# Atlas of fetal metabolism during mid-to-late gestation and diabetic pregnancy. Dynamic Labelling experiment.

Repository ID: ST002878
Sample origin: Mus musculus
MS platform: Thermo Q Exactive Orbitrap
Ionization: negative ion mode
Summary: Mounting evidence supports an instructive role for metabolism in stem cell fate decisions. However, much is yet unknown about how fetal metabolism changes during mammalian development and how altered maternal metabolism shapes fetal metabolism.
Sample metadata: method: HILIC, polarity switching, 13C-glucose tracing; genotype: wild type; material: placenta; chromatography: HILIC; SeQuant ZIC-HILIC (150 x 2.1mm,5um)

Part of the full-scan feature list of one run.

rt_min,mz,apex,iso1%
4.84,229.0707,1.4e4,-
4.88,118.0495,1.3e5,-
4.88,152.0217,1.1e5,-
4.88,401.1139,5.9e4,-
4.88,284.0355,5.9e4,-
4.88,162.9562,5.8e4,-
4.88,222.0347,5.4e4,-
4.88,252.0218,4.4e4,-
4.88,290.0871,3.8e4,-
4.88,201.0868,3.7e4,-
4.88,635.2713,3.7e4,-
4.88,127.0498,3.4e4,-
4.88,312.0904,3.1e4,-
4.88,170.0809,2.9e4,-
4.88,134.9717,2.8e4,-
4.88,265.0775,2.7e4,-
4.88,319.1499,2.4e4,-
4.88,226.1074,2.3e4,-
4.88,869.4288,2.2e4,-
4.88,172.0965,2.1e4,-
4.88,161.0552,1.9e4,-
4.88,178.9924,1.9e4,-
4.88,127.9712,1.8e4,-
4.88,155.0812,1.4e4,-
4.93,205.0817,1.4e5,-
4.93,433.1923,1.1e5,21
4.93,108.0189,1.1e5,-
4.93,357.1244,9.9e4,-
4.93,240.0455,9.8e4,-
4.93,151.0311,5.0e4,-
4.93,151.0197,4.4e4,-
4.93,151.0183,4.1e4,-
4.93,249.0460,4.1e4,-
4.93,246.1086,4.0e4,-
4.93,518.1924,3.9e4,-
4.93,166.0604,3.9e4,-
4.93,187.0600,2.8e4,-
4.93,132.0652,2.8e4,-
4.93,150.0169,2.6e4,-
4.93,294.1782,2.1e4,-
4.93,125.8990,1.3e4,-
4.93,299.2583,9.8e3,-
4.98,235.1203,5.0e4,-
4.98,132.0287,4.4e4,-
4.98,338.1082,3.6e4,-
4.98,343.1133,3.5e4,-
4.98,108.0280,2.3e4,-
4.98,457.1546,2.1e4,-
4.98,94.9821,1.2e4,-
4.98,297.0459,1.1e4,-
4.98,225.0240,9.7e3,-
5.03,262.0276,8.0e4,-
5.03,327.9992,2.5e4,-
5.03,212.9994,2.5e4,-
5.03,177.0391,1.7e4,-
5.03,126.0546,1.7e4,-
5.03,122.0233,1.4e4,-
5.03,108.0440,1.3e4,-
5.03,233.0921,1.2e4,-
5.03,94.9761,1.1e4,-
5.08,110.0597,1.3e5,-
5.08,216.0243,6.2e4,-
5.08,176.0315,5.6e4,-
5.08,254.0331,4.5e4,-
5.08,92.0492,4.0e4,-
5.08,184.9662,3.5e4,-
5.08,171.9590,3.2e4,-
5.08,302.0540,3.1e4,-
5.08,166.9560,1.9e4,-
5.08,94.0284,8.6e3,-
5.14,140.9767,1.4e5,-
5.14,334.8951,1.2e5,-
5.14,294.9026,9.7e4,-
5.14,400.8665,9.5e4,-
5.14,206.9487,6.5e4,-
5.14,222.0972,6.1e4,-
5.14,312.0102,5.8e4,-
5.14,292.1659,4.8e4,-
5.14,281.9963,4.6e4,-
5.14,377.9817,4.4e4,-
5.14,277.9238,4.2e4,-
5.14,237.9312,3.2e4,-
5.14,131.0334,2.8e4,-
5.14,321.9892,2.7e4,-
5.14,417.9741,2.6e4,-
5.14,343.8953,2.2e4,-
5.14,272.0178,1.9e4,-
5.14,96.9869,1.7e4,-
5.14,483.9455,1.7e4,-
5.14,290.0285,1.6e4,-
5.14,297.9701,1.6e4,-
5.14,145.9821,1.3e4,-
5.14,446.0957,1.2e4,-
5.14,94.9824,1.0e4,-
5.19,212.0223,7.6e4,-
5.19,131.0448,6.7e4,-
5.19,199.0367,4.4e4,-
5.19,185.0415,3.9e4,-
5.19,145.0493,3.6e4,-
5.19,312.9133,2.8e4,-
